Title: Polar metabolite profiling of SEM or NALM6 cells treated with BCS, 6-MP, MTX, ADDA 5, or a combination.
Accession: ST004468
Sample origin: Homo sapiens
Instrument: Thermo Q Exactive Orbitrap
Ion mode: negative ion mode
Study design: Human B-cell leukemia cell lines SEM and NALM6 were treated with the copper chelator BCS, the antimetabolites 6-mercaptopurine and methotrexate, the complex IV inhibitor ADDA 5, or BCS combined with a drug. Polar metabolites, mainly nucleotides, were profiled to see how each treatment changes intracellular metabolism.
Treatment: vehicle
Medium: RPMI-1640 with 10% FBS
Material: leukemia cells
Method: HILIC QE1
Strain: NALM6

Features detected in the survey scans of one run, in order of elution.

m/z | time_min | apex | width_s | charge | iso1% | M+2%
170.010 | 7.35 | 8.2e5 | 6 | - | - | -
123.009 | 7.35 | 6.6e5 | 6 | - | - | -
230.067 | 7.35 | 6.2e5 | 8 | - | - | -
136.040 | 7.35 | 6.0e5 | 10 | - | - | -
182.010 | 7.38 | 4.9e6 | 8 | 1 | 11 | -
128.035 | 7.38 | 4.5e6 | 10 | - | - | -
138.020 | 7.38 | 3.8e6 | 8 | - | - | -
154.015 | 7.38 | 3.6e6 | 14 | - | - | -
127.004 | 7.38 | 2.8e6 | 10 | - | - | -
145.006 | 7.38 | 2.8e6 | 6 | - | - | -
169.992 | 7.38 | 2.7e6 | 14 | - | - | -
175.025 | 7.38 | 1.9e6 | 6 | - | - | -
75.009 | 7.38 | 1.3e6 | 8 | - | - | -
89.025 | 7.38 | 1.3e6 | 8 | - | - | -
145.028 | 7.38 | 1.1e6 | 6 | - | - | -
152.989 | 7.38 | 9.2e5 | 8 | - | - | -
142.015 | 7.38 | 8.7e5 | 6 | - | - | -
168.984 | 7.38 | 8.5e5 | 10 | - | - | -
122.025 | 7.38 | 8.4e5 | 8 | - | - | -
140.983 | 7.38 | 8.3e5 | 8 | - | - | -
261.062 | 7.38 | 8.1e5 | 8 | - | - | -
202.036 | 7.38 | 7.8e5 | 6 | - | - | -
259.977 | 7.38 | 7.2e5 | 6 | 1 | 22 | -
291.072 | 7.38 | 6.8e5 | 5 | - | - | -
110.991 | 7.38 | 6.7e5 | 6 | - | - | -
139.999 | 7.38 | 6.6e5 | 6 | - | - | -
126.020 | 7.38 | 5.7e5 | 6 | - | - | -
110.025 | 7.38 | 5.6e5 | 8 | - | - | -
109.041 | 7.38 | 5.5e5 | 10 | - | - | -
162.041 | 7.38 | 4.7e5 | 6 | - | - | -
229.986 | 7.38 | 4.5e5 | 6 | - | - | -
275.041 | 7.38 | 4.2e5 | 8 | - | - | -
322.981 | 7.38 | 4.2e5 | 8 | - | - | -
311.063 | 7.38 | 4.1e5 | 3 | - | - | -
291.009 | 7.38 | 3.9e5 | 8 | - | - | -
160.991 | 7.41 | 7.3e6 | 5 | - | - | -
147.030 | 7.41 | 6.2e6 | 11 | - | - | -
173.009 | 7.41 | 5.6e6 | 8 | 1 | 7 | -
99.009 | 7.41 | 5.0e6 | 8 | - | - | -
379.033 | 7.41 | 4.5e6 | 3 | 1 | 9 | -
317.032 | 7.41 | 4.4e6 | 6 | 1 | 8 | -
123.999 | 7.41 | 4.3e6 | 8 | - | - | -
351.038 | 7.41 | 4.2e6 | 8 | - | - | -
299.022 | 7.41 | 4.2e6 | 5 | 1 | 6 | -
320.063 | 7.41 | 4.0e6 | 6 | 1 | 14 | 1
213.982 | 7.41 | 3.7e6 | 14 | - | - | -
226.997 | 7.41 | 3.6e6 | 5 | 1 | 12 | 34
309.047 | 7.41 | 3.4e6 | 6 | 1 | 12 | -
289.038 | 7.41 | 3.4e6 | 6 | - | - | -
158.993 | 7.41 | 3.2e6 | 5 | - | - | -
94.981 | 7.41 | 3.0e6 | 8 | - | - | -
202.973 | 7.41 | 2.9e6 | 5 | - | - | -
366.997 | 7.41 | 2.9e6 | 6 | - | - | -
362.042 | 7.41 | 2.9e6 | 6 | - | - | -
190.036 | 7.41 | 2.6e6 | 6 | - | - | -
305.016 | 7.41 | 2.5e6 | 4 | 1 | 10 | -
333.028 | 7.41 | 2.4e6 | 4 | 1 | 12 | -
208.986 | 7.41 | 2.4e6 | 6 | - | - | -
106.996 | 7.41 | 2.3e6 | 8 | - | - | -
133.014 | 7.41 | 2.1e6 | 6 | - | - | -
344.031 | 7.41 | 2.0e6 | 5 | - | - | -
101.024 | 7.41 | 2.0e6 | 6 | - | - | -
361.023 | 7.41 | 1.9e6 | 3 | 1 | 9 | -
313.018 | 7.41 | 1.9e6 | 8 | 1 | 25 | 69
229.976 | 7.41 | 1.9e6 | 3 | - | - | -
277.057 | 7.41 | 1.8e6 | 6 | - | - | -
111.009 | 7.41 | 1.7e6 | 10 | - | - | -
88.988 | 7.41 | 1.7e6 | 10 | - | - | -
383.047 | 7.41 | 1.6e6 | 3 | - | - | -
183.007 | 7.41 | 1.6e6 | 6 | - | - | -
117.019 | 7.41 | 1.5e6 | 6 | - | - | -
112.988 | 7.41 | 1.5e6 | 6 | - | - | -
316.068 | 7.41 | 1.4e6 | 6 | 1 | 3 | -
249.062 | 7.41 | 1.3e6 | 5 | 1 | 17 | -
88.004 | 7.41 | 1.3e6 | 11 | - | - | -
382.966 | 7.41 | 1.2e6 | 3 | - | - | -
222.992 | 7.41 | 1.2e6 | 4 | - | - | -
298.025 | 7.41 | 1.2e6 | 4 | - | - | -
288.041 | 7.41 | 1.2e6 | 3 | - | - | -
276.988 | 7.41 | 1.1e6 | 3 | - | - | -
409.044 | 7.41 | 1.1e6 | 5 | - | - | -
247.046 | 7.41 | 1.1e6 | 6 | - | - | -
321.046 | 7.41 | 1.1e6 | 6 | - | - | -
323.062 | 7.41 | 1.1e6 | 5 | - | - | -
235.046 | 7.41 | 1.1e6 | 3 | - | - | -
397.964 | 7.41 | 1.1e6 | 4 | - | - | -
378.037 | 7.41 | 1.0e6 | 4 | - | - | -
166.015 | 7.41 | 9.7e5 | 5 | - | - | -
305.033 | 7.41 | 9.4e5 | 4 | - | - | -
367.988 | 7.41 | 9.3e5 | 4 | - | - | -
316.036 | 7.41 | 9.1e5 | 8 | - | - | -
130.015 | 7.41 | 8.7e5 | 6 | - | - | -
130.981 | 7.41 | 8.3e5 | 6 | - | - | -
206.031 | 7.41 | 8.2e5 | 6 | - | - | -
226.013 | 7.41 | 8.0e5 | 5 | - | - | -
152.996 | 7.41 | 7.8e5 | 5 | - | - | -
210.983 | 7.41 | 7.4e5 | 6 | - | - | -
367.033 | 7.41 | 6.7e5 | 6 | - | - | -
204.970 | 7.41 | 6.7e5 | 6 | - | - | -
375.999 | 7.41 | 6.6e5 | 8 | - | - | -
349.023 | 7.41 | 6.6e5 | 4 | - | - | -
80.965 | 7.41 | 6.5e5 | 6 | - | - | -
293.052 | 7.41 | 6.4e5 | 4 | - | - | -
302.052 | 7.41 | 6.4e5 | 8 | - | - | -
297.006 | 7.41 | 6.2e5 | 5 | - | - | -
263.041 | 7.41 | 6.2e5 | 3 | - | - | -
178.975 | 7.41 | 6.1e5 | 6 | - | - | -
118.015 | 7.41 | 6.0e5 | 6 | - | - | -
245.972 | 7.41 | 5.8e5 | 5 | - | - | -
229.959 | 7.41 | 5.5e5 | 6 | - | - | -
231.062 | 7.41 | 5.4e5 | 5 | - | - | -
371.047 | 7.41 | 5.4e5 | 6 | - | - | -
364.119 | 7.41 | 5.3e5 | 4 | - | - | -
185.987 | 7.41 | 5.3e5 | 6 | - | - | -
269.879 | 7.41 | 5.0e5 | 4 | - | - | -
336.021 | 7.41 | 4.9e5 | 6 | - | - | -
360.039 | 7.41 | 4.7e5 | 4 | - | - | -
332.031 | 7.41 | 4.7e5 | 7 | - | - | -
407.064 | 7.41 | 4.5e5 | 4 | - | - | -
348.026 | 7.41 | 4.5e5 | 6 | - | - | -
185.004 | 7.41 | 4.3e5 | 6 | - | - | -
335.062 | 7.41 | 4.3e5 | 5 | - | - | -
390.049 | 7.41 | 4.3e5 | 4 | - | - | -
336.063 | 7.41 | 4.3e5 | 5 | - | - | -
461.039 | 7.41 | 4.2e5 | 5 | - | - | -
245.031 | 7.41 | 4.1e5 | 6 | - | - | -
355.052 | 7.43 | 6.5e5 | 4 | - | - | -
306.986 | 7.49 | 5.4e6 | 4 | 1 | 17 | -
257.982 | 7.49 | 3.6e6 | 5 | - | - | -
299.022 | 7.49 | 3.5e6 | 4 | - | - | -
366.970 | 7.49 | 1.2e6 | 5 | - | - | -
402.117 | 7.49 | 1.1e6 | 7 | - | - | -
316.068 | 7.49 | 1.1e6 | 5 | - | - | -
361.023 | 7.49 | 1.1e6 | 4 | - | - | -
235.046 | 7.49 | 1.0e6 | 5 | - | - | -
249.026 | 7.49 | 9.1e5 | 5 | - | - | -
259.985 | 7.49 | 7.8e5 | 5 | - | - | -
308.099 | 7.49 | 6.9e5 | 5 | - | - | -
91.727 | 7.49 | 6.4e5 | 10 | - | - | -
275.014 | 7.49 | 6.0e5 | 5 | - | - | -
586.994 | 7.49 | 5.5e5 | 5 | - | - | -
260.993 | 7.49 | 5.4e5 | 5 | - | - | -
324.066 | 7.49 | 5.3e5 | 5 | - | - | -
350.976 | 7.49 | 5.3e5 | 5 | - | - | -
273.073 | 7.49 | 5.2e5 | 5 | - | - | -
321.066 | 7.49 | 5.2e5 | 5 | - | - | -
461.039 | 7.49 | 5.2e5 | 5 | - | - | -
275.041 | 7.49 | 4.9e5 | 5 | - | - | -
331.012 | 7.49 | 4.8e5 | 5 | - | - | -
276.987 | 7.49 | 4.7e5 | 5 | - | - | -
234.062 | 7.49 | 4.0e5 | 5 | - | - | -
319.031 | 7.49 | 3.9e5 | 5 | - | - | -
222.992 | 7.51 | 7.1e5 | 5 | - | - | -
242.080 | 7.59 | 6.3e6 | 3 | - | - | -
339.074 | 7.59 | 5.8e6 | 3 | - | - | -
337.042 | 7.59 | 5.4e6 | 3 | - | - | -
292.073 | 7.59 | 4.8e6 | 3 | - | - | -
231.062 | 7.59 | 4.4e6 | 3 | - | - | -
306.986 | 7.59 | 3.9e6 | 3 | - | - | -
364.058 | 7.59 | 3.2e6 | 3 | - | - | -
226.997 | 7.59 | 3.0e6 | 3 | - | - | -
371.020 | 7.59 | 2.5e6 | 3 | - | - | -
383.048 | 7.59 | 2.4e6 | 4 | - | - | -
396.960 | 7.59 | 2.1e6 | 3 | - | - | -
294.070 | 7.59 | 1.9e6 | 3 | 1 | 1 | -
390.037 | 7.59 | 1.5e6 | 4 | - | - | -
319.048 | 7.59 | 1.4e6 | 9 | - | - | -
152.996 | 7.59 | 1.4e6 | 10 | - | - | -
402.118 | 7.59 | 1.3e6 | 4 | - | - | -
277.057 | 7.59 | 1.2e6 | 6 | - | - | -
353.054 | 7.59 | 1.2e6 | 3 | - | - | -
323.063 | 7.59 | 1.1e6 | 3 | - | - | -
144.003 | 7.59 | 9.8e5 | 11 | - | - | -
249.026 | 7.59 | 8.7e5 | 4 | - | - | -
170.010 | 7.59 | 8.4e5 | 13 | - | - | -
331.072 | 7.59 | 7.7e5 | 3 | - | - | -
222.992 | 7.59 | 7.3e5 | 4 | - | - | -
423.090 | 7.59 | 7.2e5 | 8 | - | - | -
308.982 | 7.59 | 5.9e5 | 4 | - | - | -
229.977 | 7.59 | 5.2e5 | 3 | - | - | -
322.980 | 7.59 | 5.0e5 | 3 | - | - | -
439.149 | 7.59 | 4.9e5 | 11 | - | - | -
123.009 | 7.59 | 4.9e5 | 6 | - | - | -
183.013 | 7.59 | 4.4e5 | 8 | - | - | -
507.985 | 7.59 | 4.3e5 | 4 | - | - | -
362.994 | 7.59 | 4.2e5 | 9 | - | - | -
262.057 | 7.59 | 4.1e5 | 4 | - | - | -
231.062 | 7.65 | 5.9e6 | 3 | 1 | 10 | 18
292.073 | 7.65 | 5.8e6 | 3 | 1 | 11 | 30
306.986 | 7.65 | 4.6e6 | 3 | - | - | -
183.007 | 7.65 | 3.9e6 | 13 | - | - | -
383.047 | 7.65 | 3.9e6 | 5 | 1 | 11 | 4
364.058 | 7.65 | 3.5e6 | 6 | - | - | -
391.033 | 7.65 | 3.2e6 | 3 | - | - | -
195.051 | 7.65 | 2.0e6 | 8 | - | - | -
118.051 | 7.65 | 1.9e6 | 6 | - | - | -
231.051 | 7.65 | 1.9e6 | 5 | 1 | 9 | -
125.024 | 7.65 | 1.7e6 | 11 | - | - | -
190.036 | 7.65 | 1.5e6 | 8 | - | - | -
215.056 | 7.65 | 1.5e6 | 8 | - | - | -
185.004 | 7.65 | 1.3e6 | 8 | - | - | -
247.046 | 7.65 | 1.3e6 | 6 | 1 | 9 | -
320.063 | 7.65 | 1.2e6 | 6 | - | - | -
111.009 | 7.65 | 1.2e6 | 10 | - | - | -
323.062 | 7.65 | 1.1e6 | 6 | - | - | -
506.982 | 7.65 | 1.1e6 | 8 | - | - | -
305.015 | 7.65 | 1.1e6 | 4 | - | - | -
305.052 | 7.65 | 1.0e6 | 4 | - | - | -
283.987 | 7.65 | 1.0e6 | 9 | - | - | -
130.051 | 7.65 | 9.4e5 | 10 | - | - | -
261.062 | 7.65 | 9.0e5 | 6 | - | - | -
562.954 | 7.65 | 8.5e5 | 8 | - | - | -
235.046 | 7.65 | 8.0e5 | 4 | - | - | -
226.013 | 7.65 | 7.7e5 | 5 | - | - | -
249.062 | 7.65 | 6.9e5 | 9 | - | - | -
168.984 | 7.65 | 6.5e5 | 8 | - | - | -
273.073 | 7.65 | 6.3e5 | 4 | - | - | -
229.977 | 7.65 | 6.1e5 | 6 | - | - | -
321.081 | 7.65 | 5.3e5 | 5 | - | - | -
237.062 | 7.65 | 5.2e5 | 7 | - | - | -
269.879 | 7.65 | 4.9e5 | 8 | - | - | -
321.047 | 7.65 | 4.8e5 | 5 | - | - | -
422.144 | 7.65 | 4.7e5 | 11 | 1 | 28 | -
222.999 | 7.65 | 4.7e5 | 5 | - | - | -
234.062 | 7.65 | 4.5e5 | 4 | - | - | -
371.047 | 7.65 | 4.5e5 | 10 | - | - | -
391.089 | 7.65 | 4.4e5 | 7 | - | - | -
280.973 | 7.65 | 4.3e5 | 5 | - | - | -
286.003 | 7.65 | 4.1e5 | 8 | - | - | -
226.997 | 7.67 | 7.3e6 | 4 | 1 | 8 | 37
99.009 | 7.67 | 7.0e6 | 5 | - | - | -
163.025 | 7.67 | 6.2e6 | 8 | - | - | -
173.009 | 7.67 | 4.2e6 | 6 | - | - | -
101.024 | 7.67 | 2.1e6 | 6 | - | - | -
89.024 | 7.67 | 1.8e6 | 5 | - | - | -
88.988 | 7.67 | 1.6e6 | 10 | - | - | -
117.019 | 7.67 | 1.5e6 | 8 | - | - | -
75.009 | 7.67 | 1.3e6 | 8 | - | - | -
307.031 | 7.67 | 1.3e6 | 5 | - | - | -
178.975 | 7.67 | 8.2e5 | 8 | - | - | -
357.068 | 7.67 | 7.8e5 | 4 | - | - | -
309.047 | 7.67 | 7.7e5 | 6 | - | - | -
166.015 | 7.67 | 6.3e5 | 8 | - | - | -
331.088 | 7.67 | 4.8e5 | 4 | - | - | -
244.023 | 7.67 | 4.7e5 | 5 | - | - | -
289.021 | 7.67 | 3.9e5 | 3 | - | - | -
322.981 | 7.70 | 5.4e5 | 4 | - | - | -
275.014 | 7.70 | 5.3e5 | 6 | - | - | -
341.079 | 7.70 | 4.2e5 | 11 | 1 | 8 | -
338.078 | 7.75 | 4.0e6 | 12 | - | - | -
311.063 | 7.75 | 3.7e6 | 4 | - | - | -
291.036 | 7.75 | 3.4e6 | 4 | - | - | -
222.999 | 7.75 | 4.7e5 | 4 | - | - | -
484.020 | 7.81 | 6.2e5 | 8 | 1 | 19 | -
144.007 | 7.86 | 2.9e6 | 11 | - | - | -
152.996 | 7.89 | 4.9e5 | 10 | - | - | -
161.009 | 7.91 | 7.2e6 | 5 | - | - | -
96.970 | 7.91 | 7.2e6 | 5 | - | - | -
371.020 | 7.91 | 6.4e6 | 4 | 1 | 17 | 3
563.949 | 7.91 | 6.3e6 | 3 | 1 | 24 | 13
128.035 | 7.91 | 5.8e6 | 11 | 1 | 4 | -
173.009 | 7.91 | 5.8e6 | 5 | - | - | -
343.042 | 7.91 | 5.5e6 | 4 | 1 | 14 | -
257.982 | 7.91 | 4.7e6 | 4 | 1 | 10 | 26
94.981 | 7.91 | 4.6e6 | 5 | - | - | -
245.031 | 7.91 | 4.6e6 | 3 | 1 | 11 | -
163.025 | 7.91 | 4.2e6 | 6 | - | - | -
160.992 | 7.91 | 4.0e6 | 8 | - | - | -
540.055 | 7.91 | 3.8e6 | 3 | 1 | 16 | -
99.009 | 7.91 | 3.8e6 | 5 | - | - | -
208.986 | 7.91 | 3.6e6 | 5 | - | - | -
435.079 | 7.91 | 3.4e6 | 3 | 1 | 17 | 7
662.103 | 7.91 | 3.3e6 | 3 | 1 | 21 | -
331.072 | 7.91 | 3.3e6 | 3 | 1 | 13 | -
154.015 | 7.91 | 3.0e6 | 10 | - | - | -
320.063 | 7.91 | 2.9e6 | 3 | 1 | 16 | 1
101.024 | 7.91 | 2.8e6 | 5 | - | - | -
127.004 | 7.91 | 2.8e6 | 6 | - | - | -
353.054 | 7.91 | 2.7e6 | 13 | - | - | -
98.967 | 7.91 | 2.6e6 | 5 | - | - | -
698.080 | 7.91 | 2.4e6 | 3 | 1 | 26 | -
190.036 | 7.91 | 2.4e6 | 6 | - | - | -
335.063 | 7.91 | 2.4e6 | 3 | 1 | 23 | 92
169.992 | 7.91 | 2.4e6 | 10 | - | - | -
337.042 | 7.91 | 2.3e6 | 4 | - | - | -
111.009 | 7.91 | 2.3e6 | 5 | - | - | -
346.056 | 7.91 | 2.2e6 | 4 | 1 | 10 | -
307.048 | 7.91 | 2.2e6 | 3 | 1 | 12 | -
198.990 | 7.91 | 2.2e6 | 6 | - | - | -
255.993 | 7.91 | 2.1e6 | 4 | 1 | 4 | -
335.017 | 7.91 | 2.0e6 | 3 | 1 | 22 | 16
291.073 | 7.91 | 2.0e6 | 3 | - | - | -
89.025 | 7.91 | 2.0e6 | 5 | - | - | -
117.019 | 7.91 | 1.9e6 | 5 | - | - | -
133.014 | 7.91 | 1.8e6 | 5 | - | - | -
335.043 | 7.91 | 1.7e6 | 3 | - | - | -
88.988 | 7.91 | 1.6e6 | 10 | - | - | -
382.965 | 7.91 | 1.6e6 | 3 | 1 | 13 | -
137.036 | 7.91 | 1.6e6 | 5 | - | - | -
261.062 | 7.91 | 1.6e6 | 3 | - | - | -
75.009 | 7.91 | 1.5e6 | 8 | - | - | -
88.004 | 7.91 | 1.5e6 | 8 | - | - | -
85.030 | 7.91 | 1.5e6 | 5 | - | - | -
439.091 | 7.91 | 1.5e6 | 4 | 1 | 16 | -
383.065 | 7.91 | 1.5e6 | 3 | - | - | -
309.064 | 7.91 | 1.5e6 | 3 | 1 | 15 | -
71.014 | 7.91 | 1.5e6 | 5 | - | - | -
576.032 | 7.91 | 1.4e6 | 3 | 1 | 15 | 16
88.040 | 7.91 | 1.3e6 | 6 | - | - | -
363.038 | 7.91 | 1.3e6 | 4 | - | - | -
145.009 | 7.91 | 1.3e6 | 6 | - | - | -
247.046 | 7.91 | 1.3e6 | 4 | - | - | -
103.004 | 7.91 | 1.2e6 | 10 | - | - | -
366.971 | 7.91 | 1.2e6 | 4 | - | - | -
249.062 | 7.91 | 1.2e6 | 3 | - | - | -
364.991 | 7.91 | 1.2e6 | 4 | - | - | -
199.983 | 7.91 | 1.2e6 | 10 | - | - | -
277.057 | 7.91 | 1.1e6 | 4 | - | - | -
122.025 | 7.91 | 1.1e6 | 6 | - | - | -
210.983 | 7.91 | 1.0e6 | 5 | - | - | -
409.099 | 7.91 | 9.7e5 | 3 | 1 | 20 | -
276.988 | 7.91 | 9.6e5 | 4 | - | - | -
226.013 | 7.91 | 9.4e5 | 5 | - | - | -
379.033 | 7.91 | 9.4e5 | 4 | 1 | 20 | -
80.965 | 7.91 | 9.4e5 | 5 | - | - | -
402.014 | 7.91 | 9.0e5 | 8 | 1 | 23 | -
233.067 | 7.91 | 8.9e5 | 4 | - | - | -
266.089 | 7.91 | 8.8e5 | 4 | - | - | -
249.026 | 7.91 | 8.5e5 | 4 | - | - | -
263.041 | 7.91 | 8.0e5 | 3 | - | - | -
110.025 | 7.91 | 8.0e5 | 6 | - | - | -
229.977 | 7.91 | 8.0e5 | 4 | - | - | -
130.051 | 7.91 | 7.9e5 | 8 | - | - | -
276.073 | 7.91 | 7.8e5 | 4 | - | - | -
302.052 | 7.91 | 7.5e5 | 4 | - | - | -
123.009 | 7.91 | 7.5e5 | 5 | - | - | -
351.038 | 7.91 | 7.5e5 | 3 | - | - | -
419.064 | 7.91 | 7.4e5 | 4 | - | - | -
235.046 | 7.91 | 7.4e5 | 3 | - | - | -
320.965 | 7.91 | 7.3e5 | 3 | - | - | -
287.041 | 7.91 | 7.3e5 | 5 | - | - | -
352.058 | 7.91 | 7.2e5 | 4 | - | - | -
255.233 | 7.91 | 7.2e5 | 4 | - | - | -
271.058 | 7.91 | 7.2e5 | 4 | - | - | -
334.077 | 7.91 | 7.1e5 | 4 | - | - | -
292.068 | 7.91 | 7.0e5 | 5 | 1 | 12 | -
333.028 | 7.91 | 6.8e5 | 3 | - | - | -
85.004 | 7.91 | 6.8e5 | 8 | - | - | -
281.471 | 7.91 | 6.8e5 | 3 | - | - | -
136.040 | 7.91 | 6.5e5 | 5 | - | - | -
461.013 | 7.91 | 6.5e5 | 3 | - | - | -
426.938 | 7.91 | 6.5e5 | 8 | - | - | -
166.015 | 7.91 | 6.4e5 | 10 | - | - | -
109.041 | 7.91 | 6.2e5 | 5 | - | - | -
465.070 | 7.91 | 6.2e5 | 3 | - | - | -
274.057 | 7.91 | 6.0e5 | 4 | - | - | -
377.073 | 7.91 | 6.0e5 | 3 | - | - | -
409.045 | 7.91 | 5.8e5 | 3 | - | - | -
172.025 | 7.91 | 5.7e5 | 5 | - | - | -
185.004 | 7.91 | 5.7e5 | 10 | - | - | -
260.993 | 7.91 | 5.7e5 | 4 | - | - | -
251.078 | 7.91 | 5.6e5 | 4 | - | - | -
339.996 | 7.91 | 5.6e5 | 4 | - | - | -
505.003 | 7.91 | 5.6e5 | 8 | - | - | -
136.033 | 7.91 | 5.5e5 | 8 | - | - | -
275.041 | 7.91 | 5.4e5 | 4 | - | - | -
335.953 | 7.91 | 5.3e5 | 3 | - | - | -
350.976 | 7.91 | 5.2e5 | 3 | - | - | -
83.014 | 7.91 | 5.2e5 | 5 | - | - | -
229.036 | 7.91 | 5.2e5 | 4 | - | - | -
351.495 | 7.91 | 5.2e5 | 4 | - | - | -
222.999 | 7.91 | 5.2e5 | 4 | - | - | -
110.991 | 7.91 | 5.2e5 | 5 | - | - | -
262.057 | 7.91 | 4.8e5 | 3 | - | - | -
380.065 | 7.91 | 4.7e5 | 4 | - | - | -
269.015 | 7.91 | 4.7e5 | 4 | - | - | -
306.052 | 7.91 | 4.6e5 | 4 | - | - | -
153.031 | 7.91 | 4.6e5 | 10 | - | - | -
259.046 | 7.91 | 4.5e5 | 4 | - | - | -
291.084 | 7.91 | 4.4e5 | 5 | - | - | -
272.089 | 7.91 | 4.4e5 | 4 | - | - | -
129.031 | 7.91 | 4.3e5 | 8 | - | - | -
293.052 | 7.91 | 4.3e5 | 4 | - | - | -
351.012 | 7.91 | 4.2e5 | 4 | - | - | -
160.025 | 7.91 | 4.2e5 | 5 | - | - | -
74.025 | 7.91 | 4.2e5 | 5 | - | - | -
116.035 | 7.91 | 4.2e5 | 5 | - | - | -
274.972 | 7.91 | 4.2e5 | 4 | - | - | -
293.176 | 7.91 | 4.2e5 | 5 | - | - | -
445.044 | 7.91 | 4.1e5 | 4 | - | - | -
284.042 | 7.91 | 4.1e5 | 4 | - | - | -
321.047 | 7.91 | 4.0e5 | 4 | - | - | -
303.036 | 7.91 | 4.0e5 | 4 | - | - | -
469.101 | 7.91 | 3.9e5 | 4 | - | - | -
280.973 | 7.91 | 3.9e5 | 4 | - | - | -
232.047 | 7.91 | 3.9e5 | 3 | - | - | -
379.070 | 7.91 | 3.9e5 | 5 | - | - | -
382.068 | 7.91 | 3.8e5 | 3 | - | - | -
174.017 | 7.94 | 5.8e5 | 10 | - | - | -
245.972 | 7.94 | 4.6e5 | 4 | - | - | -
